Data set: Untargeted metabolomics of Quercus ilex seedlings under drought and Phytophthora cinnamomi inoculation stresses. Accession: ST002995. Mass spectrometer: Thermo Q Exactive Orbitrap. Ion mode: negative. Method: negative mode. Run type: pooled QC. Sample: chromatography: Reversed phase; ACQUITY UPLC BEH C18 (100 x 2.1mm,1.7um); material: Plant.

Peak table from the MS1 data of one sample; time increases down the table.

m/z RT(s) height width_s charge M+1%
559.2179 381 1.1e6 3 1 33
463.1798 381 9.8e5 5 1 26
595.2216 381 7.9e5 3 1 31
583.2390 381 7.7e5 3 1 30
113.9887 382 8.1e6 12 - -
655.2215 382 5.3e6 3 1 32
555.2073 382 4.6e6 3 1 28
387.1445 382 2.6e6 3 1 24
639.2053 382 1.7e6 3 1 28
541.2285 382 1.6e6 3 1 35
501.1377 382 1.5e6 3 1 25
511.2400 382 9.0e5 4 1 29
419.2284 382 4.0e6 3 1 26
487.2160 382 1.4e6 3 1 26
645.2761 382 1.3e6 3 1 32
485.1273 382 1.1e6 3 1 24
317.0403 382 1.0e6 3 - -
219.0636 383 8.1e6 3 1 12
287.0501 383 1.7e6 3 - -
401.0485 383 1.7e6 3 1 18
675.2861 383 2.0e6 3 1 30
539.2129 384 6.8e6 3 1 30
525.2179 384 3.0e6 3 1 26
145.0868 384 2.9e6 3 - -
653.2061 384 1.6e6 3 1 41
593.2056 384 8.7e5 3 - -
187.0974 384 8.8e6 3 1 11
130.9440 384 5.1e6 2 - -
433.2083 384 1.6e6 3 1 22
485.3342 384 1.3e6 3 1 29
775.2811 384 9.4e5 5 1 47
495.1870 384 1.8e6 3 1 29
209.0792 384 1.0e6 3 - -
437.1661 384 7.9e5 3 1 26
315.0144 385 3.1e6 3 1 17
78.9589 385 2.4e6 61 - -
485.2001 385 8.4e6 3 1 20
429.1761 385 5.5e6 5 1 23
469.1838 385 7.6e5 3 - -
447.0929 385 4.1e6 3 1 23
551.2702 385 2.6e6 3 1 24
421.2803 385 1.8e6 5 1 31
461.2389 385 1.3e6 4 1 23
559.1428 385 8.4e5 3 1 30
577.2106 386 2.8e6 3 1 24
445.1503 386 2.2e6 2 1 23
547.2389 386 2.2e6 4 - -
517.1914 386 1.5e6 5 1 24
561.1946 386 9.5e5 3 1 21
367.1523 386 8.9e5 5 1 22
483.1637 386 8.2e5 2 - -
539.2338 386 4.3e6 3 1 29
745.2712 386 1.1e6 3 1 45
607.2215 386 1.0e6 3 1 27
637.2337 386 9.7e5 3 1 43
295.0430 386 8.3e5 3 - -
468.2322 386 5.3e6 3 1 22
181.0505 386 3.2e6 3 1 10
354.2394 386 1.9e6 3 1 18
791.2767 386 1.2e6 3 1 45
429.1533 386 1.2e6 5 1 23
80.3902 386 9.8e5 1 - -
521.2233 386 9.5e5 4 1 24
813.2970 386 8.1e5 3 1 46
497.2236 386 4.6e6 3 1 28
112.9816 386 2.7e6 7 - -
493.2287 386 2.6e6 7 1 26
80.3907 387 3.3e6 2 - -
443.1555 387 9.4e5 5 - -
80.3909 387 5.3e6 3 - -
80.5018 387 1.5e6 2 - -
565.2106 387 1.3e6 3 1 30
859.4760 387 9.5e5 3 1 47
678.4961 387 9.0e5 3 1 31
80.3920 387 7.5e6 3 - -
369.2178 387 8.5e5 3 1 31
80.5034 388 2.2e6 3 - -
481.1712 388 1.9e6 3 1 24
80.5021 388 1.5e6 3 - -
475.1608 388 8.1e5 3 1 26
561.2163 388 8.1e5 7 1 33
677.4932 388 2.0e6 3 - -
741.4955 388 1.5e6 4 - -
809.4478 388 5.5e6 5 1 54
293.0488 388 2.0e6 5 - -
789.4799 388 1.4e6 4 1 42
795.4323 389 3.7e6 4 1 48
965.6534 389 2.2e6 2 1 66
740.4918 389 3.4e6 5 - -
417.1762 389 1.8e6 3 1 22
328.0245 389 8.0e5 3 - -
401.1424 389 1.0e6 3 - -
309.1316 390 5.7e6 3 1 17
385.1264 390 2.3e6 3 1 19
577.2494 390 1.4e6 3 1 27
377.1189 390 1.1e6 3 1 14
379.1969 390 2.8e6 3 1 20
511.1447 390 1.9e6 3 1 26
553.2862 390 1.0e6 3 1 35
497.2026 390 1.0e6 3 1 37
481.2286 390 9.0e5 4 1 26
112.9815 390 2.7e6 4 - -
537.1793 390 1.1e6 3 1 24
489.1035 391 6.6e6 3 1 26
645.2758 391 5.2e6 3 1 35
483.1850 391 2.6e6 3 1 27
469.1922 391 1.9e6 3 1 24
347.1706 391 1.2e6 4 1 15
415.1969 391 3.0e6 4 1 26
385.1863 391 1.4e6 3 1 27
453.1750 391 8.7e5 3 1 27
512.2031 391 1.4e6 3 1 23
585.2340 391 1.3e6 3 1 34
487.1815 391 8.8e5 3 1 26
130.9439 392 5.0e6 3 - -
551.2703 392 4.1e6 3 1 29
543.2073 392 1.9e6 4 1 25
619.2581 392 1.5e6 3 1 30
503.2111 392 1.2e6 3 1 30
315.1446 392 9.8e5 3 1 19
407.1709 392 9.4e5 3 - -
571.2389 392 6.0e6 3 1 30
421.2804 392 5.5e6 3 1 24
489.2678 392 3.5e6 3 1 23
387.1444 392 3.0e6 3 1 22
435.2231 392 2.2e6 3 1 20
501.1378 392 1.7e6 3 1 27
601.2495 392 1.6e6 5 1 37
565.2495 392 1.9e6 3 1 27
243.1234 392 1.2e6 3 1 16
130.9440 393 5.4e6 1 - -
151.0398 393 2.6e6 101 - -
449.2025 393 2.4e6 6 1 25
485.1661 393 1.6e6 3 1 24
407.1919 393 1.1e6 3 1 23
475.2180 393 7.7e5 9 - -
557.2231 393 1.7e6 3 1 27
685.2496 393 1.6e6 3 1 42
535.2388 393 1.4e6 3 1 26
475.1801 393 8.6e5 3 1 28
623.2323 393 8.0e5 3 1 38
511.2391 394 2.2e6 5 1 24
559.2176 394 2.1e6 3 1 40
555.2448 394 1.8e6 3 1 29
555.1324 394 1.1e6 3 1 23
615.2443 394 3.0e6 3 1 38
573.2163 394 1.4e6 3 1 25
545.1865 394 1.9e6 3 1 22
431.1554 394 1.3e6 3 1 25
101.9336 395 1.4e6 15 - -
379.1970 395 1.0e6 3 1 16
421.2442 395 5.7e6 3 1 22
535.1604 395 2.4e6 3 1 39
489.2320 395 2.3e6 3 1 23
575.2318 395 1.7e6 3 1 31
232.9441 395 1.6e6 15 - -
419.2283 395 6.3e6 3 1 26
273.0767 395 3.3e6 3 1 17
487.2157 395 3.2e6 3 1 25
355.0819 395 8.2e5 3 - -
164.9568 396 6.2e6 15 - -
455.2131 396 2.5e6 3 1 25
327.2285 396 1.1e6 3 1 20
130.9440 396 6.4e6 3 - -
529.1917 396 2.7e6 3 1 23
445.2439 396 1.5e6 3 1 24
723.1172 396 1.3e6 3 1 36
513.2304 396 1.2e6 3 1 29
597.1788 396 9.4e5 3 1 27
597.1244 396 2.6e6 3 1 35
461.2026 396 1.3e6 9 - -
555.2269 396 8.5e5 3 1 30
467.1917 397 1.1e6 7 1 29
557.0907 397 8.2e5 3 1 24
585.2336 397 9.0e6 3 1 34
581.1857 397 1.6e6 3 1 34
527.2122 397 1.1e6 5 1 27
653.2213 397 1.0e6 2 1 38
631.2391 397 8.0e5 3 1 46
513.1967 397 2.1e6 4 1 26
347.1706 398 5.0e6 6 1 16
433.2076 398 2.9e6 3 1 24
567.1137 398 2.7e6 3 - -
523.2170 398 1.2e6 3 1 27
543.2059 398 1.1e6 3 1 28
543.1712 398 1.0e6 3 1 29
559.2016 398 8.8e5 3 1 25
197.9630 398 8.0e5 15 - -
511.1446 398 9.7e5 3 1 25
551.2129 398 1.1e6 3 1 29
505.2079 398 6.0e6 3 1 27
521.2230 398 4.5e6 3 1 26
601.2128 398 1.8e6 3 1 33
619.2003 398 1.7e6 3 1 36
551.2704 398 1.6e6 5 1 34
245.1391 398 1.2e6 3 - -
525.2544 398 1.1e6 4 - -
531.2230 398 8.6e5 3 1 37
568.1171 398 8.4e5 3 - -
589.2496 399 2.5e6 3 1 30
